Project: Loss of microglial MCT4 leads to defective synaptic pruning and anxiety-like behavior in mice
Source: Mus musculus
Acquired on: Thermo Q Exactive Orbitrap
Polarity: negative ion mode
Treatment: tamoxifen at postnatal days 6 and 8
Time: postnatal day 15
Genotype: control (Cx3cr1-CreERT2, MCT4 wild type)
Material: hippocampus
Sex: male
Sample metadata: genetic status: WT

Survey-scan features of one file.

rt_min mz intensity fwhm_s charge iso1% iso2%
0.63 161.008 3.6e5 2 - - -
0.63 288.929 2.6e5 2 1 11 -
0.63 174.991 1.9e5 2 - - -
0.63 141.016 1.7e5 3 - - -
0.63 115.039 1.2e5 2 - - -
0.63 132.980 1.1e5 2 - - -
0.63 234.975 1.1e5 2 - - -
0.63 99.007 1.1e5 3 - - -
0.63 102.054 6.3e5 1 - - -
0.63 74.023 5.8e5 1 1 5 -
0.63 221.059 4.1e5 1 - - -
0.63 181.028 1.4e5 1 - - -
0.63 98.023 1.3e5 20 - - -
0.63 103.002 1.1e5 2 - - -
0.64 179.055 1.1e7 2 1 6 1
0.64 239.077 5.3e6 2 1 7 1
0.64 225.061 1.3e6 2 1 9 -
0.64 214.048 9.3e5 2 1 4 -
0.64 161.044 5.6e5 2 1 5 -
0.64 314.018 4.9e5 1 - - -
0.64 131.045 4.2e5 2 - - -
0.64 215.032 2.6e5 2 - - -
0.64 85.028 2.3e5 1 - - -
0.64 472.013 2.0e5 1 - - -
0.64 117.054 1.5e5 2 - - -
0.64 223.932 1.2e5 2 - - -
0.65 124.006 1.8e8 1 1 0 5
0.65 249.021 9.7e6 2 1 3 9
0.65 125.009 3.9e6 2 - - -
0.65 104.034 3.4e6 2 1 3 -
0.65 102.054 3.1e6 2 1 4 -
0.65 499.051 2.5e6 2 1 10 18
0.65 79.956 1.9e6 2 - - -
0.65 88.039 1.6e6 1 - - -
0.65 125.005 1.3e6 2 - - -
0.65 74.023 1.2e6 2 1 2 -
0.65 624.065 1.1e6 1 1 17 23
0.65 749.080 9.5e5 1 - - -
0.65 874.095 6.3e5 1 - - -
0.65 125.003 5.7e5 2 - - -
0.65 270.076 5.4e5 2 - - -
0.65 304.070 4.8e5 2 1 9 -
0.65 374.036 2.7e5 2 - - -
0.65 751.077 2.7e5 1 - - -
0.65 106.979 1.6e5 2 - - -
0.65 146.058 1.5e5 2 - - -
0.65 325.125 1.4e5 2 - - -
0.65 597.028 1.3e5 1 - - -
0.65 411.983 1.2e5 2 - - -
0.65 521.033 1.0e5 2 - - -
0.65 282.119 9.9e4 2 - - -
0.65 145.060 1.9e7 2 1 5 1
0.65 118.050 1.4e6 2 1 4 -
0.65 127.050 1.4e6 2 1 4 -
0.65 316.116 1.9e5 2 1 14 -
0.65 381.110 1.7e5 2 - - -
0.65 87.044 1.5e5 2 - - -
0.66 88.039 4.6e6 2 1 12 1
0.66 218.103 2.2e6 1 1 10 -
0.66 505.106 5.9e5 1 - - -
0.66 155.000 3.0e5 10 - - -
0.66 343.118 2.1e5 1 - - -
0.66 131.081 1.4e5 2 - - -
0.66 174.087 1.4e5 2 - - -
0.66 285.112 1.0e5 1 - - -
0.66 636.175 3.8e5 1 1 16 20
0.66 364.092 2.5e5 2 - - -
0.66 181.071 2.1e5 2 - - -
0.66 380.091 1.6e5 1 - - -
0.66 189.087 9.9e4 2 - - -
0.67 130.061 1.1e7 2 1 4 -
0.67 511.160 7.5e5 1 - - -
0.67 261.131 6.4e5 2 1 6 -
0.67 386.146 4.9e5 2 - - -
0.67 310.125 3.8e5 1 1 12 -
0.67 255.076 3.7e5 2 - - -
0.67 392.201 2.9e5 1 - - -
0.67 779.354 2.1e5 1 - - -
0.67 112.050 1.6e5 2 - - -
0.67 648.285 1.2e5 1 - - -
0.67 131.058 1.0e5 2 - - -
0.67 114.055 9.5e5 1 1 4 -
0.67 83.023 6.4e5 2 1 4 -
0.67 157.035 5.0e5 1 - - -
0.67 78.957 2.9e5 2 - - -
0.67 283.113 1.5e5 2 - - -
0.67 137.034 1.3e5 1 - - -
0.67 106.040 1.3e5 2 - - -
0.68 154.061 1.4e6 3 1 6 -
0.68 277.058 2.1e5 2 - - -
0.68 223.082 1.1e5 2 - - -
0.69 225.099 1.9e5 2 - - -
0.69 163.060 1.1e5 1 - - -
0.69 239.114 1.3e5 2 - - -
0.70 135.030 6.9e6 2 1 5 -
0.70 267.073 6.8e6 2 1 11 1
0.70 129.018 2.7e6 2 1 5 -
0.70 173.008 2.6e6 1 1 6 1
0.70 99.007 2.4e6 1 1 4 -
0.70 243.062 1.9e6 1 1 9 -
0.70 180.066 1.7e6 2 - - -
0.70 111.007 1.6e6 2 1 5 -
0.70 112.987 1.3e6 2 1 5 -
0.70 142.997 1.2e6 1 1 6 -
0.70 226.996 1.2e6 2 1 6 32
0.70 116.070 1.2e6 1 - - -
0.70 71.012 1.1e6 1 1 3 -
0.70 148.042 7.7e5 2 - - -
0.70 191.019 7.3e5 2 1 8 -
0.70 316.034 7.2e5 1 1 10 -
0.70 151.025 7.1e5 1 - - -
0.70 85.028 5.7e5 2 - - -
0.70 121.028 5.1e5 1 1 9 -
0.70 111.018 5.1e5 2 - - -
0.70 233.030 4.8e5 2 1 10 -
0.70 304.078 4.6e5 1 1 8 -
0.70 242.078 4.5e5 1 1 9 -
0.70 145.013 4.1e5 2 1 6 -
0.70 83.012 3.3e5 2 - - -
0.70 365.036 3.1e5 1 - - -
0.70 147.029 2.6e5 4 - - -
0.70 219.014 2.5e5 2 1 6 -
0.70 441.089 2.4e5 1 - - -
0.70 270.986 2.2e5 2 - - -
0.70 282.084 1.9e5 1 1 10 -
0.70 398.142 1.7e5 1 - - -
0.70 101.023 1.7e5 4 - - -
0.70 237.025 1.6e5 1 - - -
0.70 322.089 1.6e5 1 - - -
0.70 303.083 1.3e5 2 - - -
0.70 190.053 1.2e5 1 - - -
0.70 131.070 1.2e5 2 - - -
0.70 288.996 1.0e5 2 - - -
0.70 130.086 1.6e6 2 1 6 -
0.70 205.034 1.7e5 2 1 10 -
0.72 96.968 1.4e6 6 - - -
0.72 78.957 3.9e5 4 - - -
0.72 94.979 9.1e5 6 - - -
0.72 134.893 2.7e5 3 - - -
0.73 90.970 1.6e5 3 - - -
0.73 132.981 1.5e5 3 - - -
0.74 141.016 4.4e5 3 - - -
0.74 202.987 2.6e5 5 1 5 -
0.74 174.991 2.2e5 4 1 4 -
0.74 160.976 1.5e5 4 - - -
0.75 162.959 2.5e5 2 - - -
0.75 100.984 1.7e5 2 - - -
0.76 145.097 5.0e5 4 1 6 -
0.76 84.989 4.7e5 3 - - -
0.76 190.954 2.0e5 2 - - -
0.76 232.965 1.6e5 2 - - -
0.76 218.949 1.5e5 1 - - -
0.76 206.928 1.4e5 1 - - -
0.76 152.977 1.1e5 2 - - -
0.76 204.970 1.1e5 2 - - -
0.76 176.983 1.1e5 2 - - -
0.76 162.967 1.0e5 2 - - -
0.77 156.990 1.5e6 1 - - -
0.77 166.993 2.1e5 3 - - -
0.77 248.939 1.5e5 2 - - -
0.77 128.979 1.2e5 2 - - -
0.77 234.923 1.1e5 2 - - -
0.77 112.984 1.5e6 4 1 2 1
0.77 99.005 8.3e5 5 - - -
0.77 181.008 2.8e5 3 1 4 -
0.77 262.955 1.3e5 3 - - -
0.77 346.974 1.1e5 3 - - -
0.77 263.012 1.0e5 3 - - -
0.78 196.982 1.5e5 5 - - -
0.78 278.986 1.4e5 4 - - -
0.78 194.988 1.1e5 4 - - -
0.78 276.991 1.1e5 3 - - -
0.78 362.948 1.1e5 4 - - -
0.79 291.007 2.8e5 3 1 8 -
0.79 360.989 1.1e5 3 - - -
0.79 387.026 1.1e5 3 1 16 -
0.79 127.000 6.4e6 4 1 3 1
0.79 223.019 8.8e5 3 1 8 1
0.79 306.981 4.7e5 3 1 9 8
0.79 305.023 4.1e5 3 1 9 -
0.79 209.004 4.0e5 3 1 5 -
0.79 403.000 3.5e5 3 1 10 6
0.79 388.984 2.6e5 3 1 9 7
0.79 376.963 1.6e5 4 1 10 17
0.79 292.966 1.5e5 4 - - -
0.79 374.968 1.0e5 3 - - -
0.80 141.016 1.6e7 4 1 4 1
0.80 156.990 7.4e6 3 1 4 8
0.80 142.974 2.6e6 5 1 3 7
0.80 320.997 8.0e5 3 1 8 7
0.80 238.993 7.2e5 3 1 7 8
0.80 418.974 5.3e5 2 1 10 11
0.80 404.958 3.7e5 3 1 9 14
0.80 224.978 3.5e5 3 1 6 8
0.80 500.977 1.7e5 3 1 13 16
0.80 486.961 1.5e5 3 1 13 15
0.80 390.943 1.4e5 3 - - -
0.80 584.938 1.0e5 2 - - -
0.81 336.971 7.9e5 3 1 8 13
0.81 322.955 4.1e5 3 1 8 15
0.81 434.948 4.0e5 3 1 10 22
0.81 352.945 3.2e5 2 1 11 20
0.81 420.932 2.9e5 3 1 10 16
0.81 516.950 2.0e5 2 1 16 22
0.81 502.935 1.8e5 3 1 15 21
0.81 338.929 1.8e5 3 1 9 23
0.81 532.925 1.5e5 2 - - -
0.81 392.937 1.2e5 4 - - -
0.81 308.939 1.2e5 4 - - -
0.81 518.909 1.2e5 2 1 10 35
0.81 598.954 1.2e5 2 - - -
0.81 254.968 2.2e5 3 1 9 15
0.81 294.960 1.2e5 4 - - -
0.81 240.952 1.1e5 3 - - -
0.81 450.922 1.0e5 2 1 11 33
0.81 406.916 1.0e5 3 - - -
0.82 114.979 3.1e5 7 - - -
0.82 158.969 2.0e5 6 - - -
0.84 128.958 9.9e5 6 1 2 7
0.84 135.030 6.7e5 3 1 5 -
0.84 144.953 2.1e5 4 - - -
0.84 243.062 1.7e5 5 1 10 -
0.84 180.066 1.5e5 4 1 7 -
0.84 264.913 1.1e5 3 - - -
0.84 173.103 1.2e5 6 1 9 -
0.85 130.086 7.0e5 5 1 6 -
0.85 100.963 2.6e5 5 - - -
0.85 250.897 1.0e5 3 - - -
0.86 116.958 1.4e5 6 - - -
0.88 94.979 6.6e5 4 1 2 -
0.97 267.073 1.0e6 4 1 11 1
0.97 94.979 8.1e5 3 - - -
0.97 116.927 7.6e5 10 - - -
0.97 83.023 6.2e5 6 - - -
1.00 97.039 1.3e5 67 - - -
1.01 94.979 9.4e5 3 - - -
1.01 116.927 9.2e5 15 - - -
1.01 83.023 7.4e5 9 1 3 -
1.01 132.981 1.5e5 38 - - -
1.01 90.970 1.4e5 45 - - -
1.07 194.905 1.5e5 37 - - -
1.16 134.893 1.3e5 34 - - -
1.22 164.071 4.0e5 8 1 10 -
1.24 115.050 1.1e5 46 - - -
1.25 116.927 8.4e5 7 - - -
1.25 94.979 8.3e5 14 - - -
1.29 94.979 8.1e5 3 - - -
1.29 103.013 1.1e5 59 - - -
1.30 83.023 6.1e5 4 - - -
1.37 83.023 6.4e5 10 - - -
1.42 94.979 7.7e5 5 - - -
1.52 174.991 2.5e5 52 - - -
1.53 132.981 1.4e5 11 - - -
1.55 83.023 5.4e5 3 - - -
1.61 118.965 1.5e5 50 - - -
1.63 83.023 5.5e5 4 - - -
1.63 160.976 3.9e5 51 1 3 1
1.63 155.001 1.9e5 19 - - -
1.67 146.960 3.7e5 23 - - -
1.67 172.993 1.0e5 24 1 12 -
1.70 134.046 1.9e5 2 - - -
1.71 213.963 1.3e6 2 - - -
1.71 203.082 9.4e5 2 1 10 -
1.71 106.040 2.4e5 5 1 5 -
1.71 115.075 6.9e5 3 1 7 -
1.71 207.011 1.6e5 2 - - -
1.72 168.988 6.5e5 2 - - -
1.72 212.979 3.2e5 2 - - -
1.72 221.081 1.8e5 2 - - -
1.73 149.060 2.8e5 2 1 10 -
1.73 171.102 2.4e5 3 1 9 -
1.75 227.041 1.2e5 3 - - -
1.76 248.080 1.2e6 2 2 27 -
1.78 245.150 1.2e5 1 - - -
1.79 426.967 6.7e5 2 - - -
1.80 285.083 5.0e6 6 1 8 6
1.80 116.927 1.2e6 16 - - -
1.80 299.044 1.1e6 4 - - -
1.80 161.099 6.4e5 10 1 7 4
1.80 275.054 5.0e5 5 - - -
1.80 300.100 5.0e5 5 1 17 5
1.80 127.000 4.9e5 13 1 4 -
1.80 112.984 4.2e5 12 - - -
1.80 277.051 2.0e5 5 - - -
1.80 117.927 1.7e5 7 - - -
1.80 300.044 1.3e5 4 1 13 11
1.80 302.073 1.1e5 6 - - -
1.80 301.041 1.1e5 4 1 13 -
1.80 377.021 1.1e5 4 1 26 15
1.80 240.077 1.2e6 5 - - -
1.80 242.176 2.6e5 2 - - -
1.80 443.141 2.4e5 5 1 29 16
1.81 121.028 8.6e5 2 1 7 -
1.82 239.077 1.4e7 6 - - -
1.82 299.098 5.0e6 6 - - -
1.82 217.002 2.8e6 4 1 6 1
1.82 202.987 2.2e6 4 1 5 1
1.82 188.971 1.4e6 5 1 4 1
1.82 241.074 1.0e6 6 1 4 2
1.82 221.067 6.0e5 5 1 5 -
1.82 146.024 3.1e5 2 1 7 -
1.82 301.095 3.0e5 6 - - -
1.82 201.025 2.1e5 4 1 9 15
1.82 241.081 2.0e5 6 - - -
1.82 341.002 1.7e5 4 - - -
1.82 187.009 1.6e5 4 1 11 -
1.83 235.973 1.7e6 4 1 5 -
1.83 234.975 1.4e6 4 1 6 37
1.83 174.955 7.7e5 4 1 3 15
1.83 177.967 5.9e5 5 1 4 -
1.83 221.957 5.5e5 4 1 6 -
1.83 342.000 2.9e5 3 - - -
1.83 356.016 1.8e5 3 - - -
1.83 207.942 1.7e5 4 - - -
1.83 355.018 1.6e5 3 - - -
1.83 338.060 1.6e5 4 - - -
1.83 163.951 1.5e5 5 - - -
1.83 324.044 1.2e5 4 1 11 -
1.83 160.938 1.1e5 5 - - -
1.85 221.121 8.1e6 10 1 8 3
1.85 207.105 1.4e6 10 1 8 4
1.85 165.040 5.8e5 1 - - -
1.85 225.061 2.8e5 2 - - -
1.85 129.091 2.1e5 3 1 8 -
1.85 222.120 1.7e5 8 - - -
1.86 265.148 2.9e6 1 1 12 4
1.86 297.153 2.8e6 2 1 17 4
1.86 619.288 1.4e5 1 1 27 -
1.86 568.268 1.6e5 2 1 29 -
1.87 144.044 1.7e5 2 - - -
1.89 311.168 5.4e6 2 1 18 4
1.89 309.174 4.5e5 1 - - -
1.89 279.163 1.4e5 2 1 14 -
1.89 359.065 1.0e5 9 - - -
1.90 353.200 2.3e5 2 - - -
1.90 237.098 2.2e5 10 - - -
1.90 283.104 1.3e5 10 - - -
1.91 325.184 4.7e6 2 1 20 4
1.91 293.177 1.7e6 2 1 11 -
1.92 150.001 1.3e5 2 - - -
1.92 708.347 1.2e5 2 3 89 -
1.93 339.199 3.2e6 2 1 21 4
1.93 337.205 1.6e5 1 - - -
1.93 307.194 1.5e5 2 1 15 -
1.94 365.164 2.3e5 12 - - -
1.95 158.060 1.3e5 2 1 10 -
1.97 143.106 3.8e5 4 1 10 -
2.01 351.203 3.7e5 11 1 17 2
2.01 323.223 1.7e5 4 1 20 -
2.01 453.271 1.6e5 34 1 26 -
2.02 239.059 7.3e5 2 - - -
2.02 223.028 2.4e5 2 - - -
2.07 157.122 3.1e5 2 1 9 -
2.15 171.138 2.3e5 2 1 12 -
2.15 106.040 1.2e6 5 - - -
2.16 90.008 2.6e5 3 1 3 -
2.16 92.024 2.1e5 8 - - -
2.16 93.008 1.5e5 3 1 4 -
2.16 108.019 1.5e5 3 - - -
2.16 120.019 1.4e5 8 1 5 -
2.16 147.030 1.3e5 8 - - -
2.16 99.018 1.3e5 3 - - -
2.16 122.035 1.2e5 8 - - -
2.16 124.014 1.1e5 10 - - -
2.16 116.024 1.0e5 3 - - -
2.20 106.040 1.7e6 5 1 6 -
2.20 365.218 5.0e5 24 1 20 -
2.20 83.023 3.5e5 8 1 3 -
2.20 305.197 3.2e5 20 - - -
2.20 107.035 1.7e5 7 1 4 -
2.20 145.051 1.1e5 7 1 8 -
2.20 132.055 1.0e5 7 1 8 7
2.24 165.040 2.4e5 2 - - -
2.24 130.040 1.0e5 11 - - -
2.26 467.286 3.2e5 35 1 28 -
2.29 205.159 1.2e6 2 - - -
2.32 199.169 4.2e5 2 - - -
2.32 443.242 3.3e5 8 1 27 36
2.34 131.035 2.3e5 4 1 7 -
2.34 90.008 2.2e5 2 1 4 -
2.34 92.024 1.7e5 4 - - -
2.34 122.035 1.4e5 3 - - -
2.34 93.008 1.3e5 2 - - -
2.34 108.019 1.2e5 2 - - -
2.34 141.019 1.1e5 2 - - -
2.34 116.024 1.0e5 2 - - -
2.38 375.293 1.5e6 72 1 24 -
2.43 90.008 1.7e5 3 - - -
2.43 92.024 1.4e5 4 - - -
2.43 93.008 1.0e5 3 - - -
2.46 327.233 2.9e6 2 1 23 3
2.46 657.528 1.0e5 2 1 42 -
2.50 885.549 2.0e5 4 1 51 16
2.56 106.040 8.0e5 3 - - -
2.56 303.232 1.1e7 2 1 22 2
2.56 227.201 1.6e6 2 1 15 -
2.56 116.927 1.1e6 15 - - -
2.56 633.528 3.5e5 2 1 48 11
2.56 339.209 1.8e5 2 1 22 32
2.56 117.927 1.6e5 12 - - -
